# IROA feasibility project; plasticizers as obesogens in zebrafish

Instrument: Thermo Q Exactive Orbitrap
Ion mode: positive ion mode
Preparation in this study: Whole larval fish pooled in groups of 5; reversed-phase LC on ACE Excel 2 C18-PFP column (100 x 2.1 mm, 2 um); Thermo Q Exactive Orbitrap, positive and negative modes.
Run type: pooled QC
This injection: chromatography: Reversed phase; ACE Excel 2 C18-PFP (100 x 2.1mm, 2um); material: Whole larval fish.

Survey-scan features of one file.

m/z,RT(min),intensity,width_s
295.191,12.77,5.1e6,3
494.325,12.84,2.1e6,3
104.107,12.84,1.5e6,5
520.337,13.02,3.4e6,3
478.291,13.05,3.3e6,2
502.290,13.06,1.7e6,2
544.340,13.16,8.0e6,3
83.060,13.16,7.8e6,4
520.338,13.17,3.2e7,3
279.646,13.17,1.9e6,3
542.322,13.18,2.0e6,4
183.081,13.20,2.0e6,3
104.107,13.21,2.1e6,5
195.101,13.40,1.4e7,3
496.337,13.44,9.9e6,3
546.356,13.51,1.9e6,3
104.107,13.57,2.0e6,12
991.670,13.61,4.0e6,3
518.322,13.61,3.5e6,6
496.337,13.61,8.5e7,3
83.060,13.61,9.5e6,6
399.250,13.62,3.1e6,3
302.304,13.64,1.8e6,4
522.353,13.65,1.5e6,4
522.353,13.80,1.5e7,3
544.334,13.80,1.9e6,3
104.107,13.85,2.1e6,26
294.205,14.20,5.6e6,2
221.117,14.20,3.4e6,2
235.169,14.21,2.1e6,2
482.325,14.49,1.4e6,3
524.369,14.55,2.3e6,5
104.107,14.69,1.8e6,4
279.158,14.72,3.7e6,3
149.023,14.72,1.8e6,3
524.369,14.73,2.5e7,4
546.351,14.73,2.4e6,6
242.283,15.76,1.1e8,7
434.230,15.76,1.9e7,110
281.247,16.23,3.2e6,3
269.225,16.37,1.5e6,3
391.284,16.64,5.5e6,6
413.264,16.65,1.6e6,6
101.071,16.93,5.0e6,48
85.076,17.02,5.6e6,1
110.071,17.02,1.7e6,1
113.071,17.02,1.8e7,2
121.063,17.03,2.0e6,8
96.068,17.03,1.7e6,4
124.087,17.03,7.8e6,3
140.081,17.03,6.2e6,3
99.055,17.04,1.6e7,4
125.071,17.04,5.4e6,5
95.060,17.04,2.3e6,5
163.097,17.04,1.7e6,7
122.071,17.04,1.6e6,6
153.089,17.05,3.7e6,5
179.093,17.06,1.4e7,7
81.045,17.07,2.7e7,9
176.105,17.07,1.6e7,9
174.090,17.07,1.5e7,5
82.053,17.08,2.4e6,15
126.066,17.08,4.7e6,6
84.056,17.09,6.1e6,5
112.063,17.09,5.1e6,7
167.092,17.09,7.0e6,6
108.068,17.09,3.8e7,7
107.060,17.09,1.6e7,6
133.063,17.09,1.1e7,6
147.079,17.10,2.0e6,6
202.108,17.11,5.4e6,8
92.037,17.11,2.6e6,7
98.047,17.11,3.4e6,7
123.079,17.14,2.1e7,16
149.082,17.16,2.4e7,12
94.052,17.17,1.2e7,16
161.082,17.18,3.0e7,11
135.079,17.20,3.6e7,15
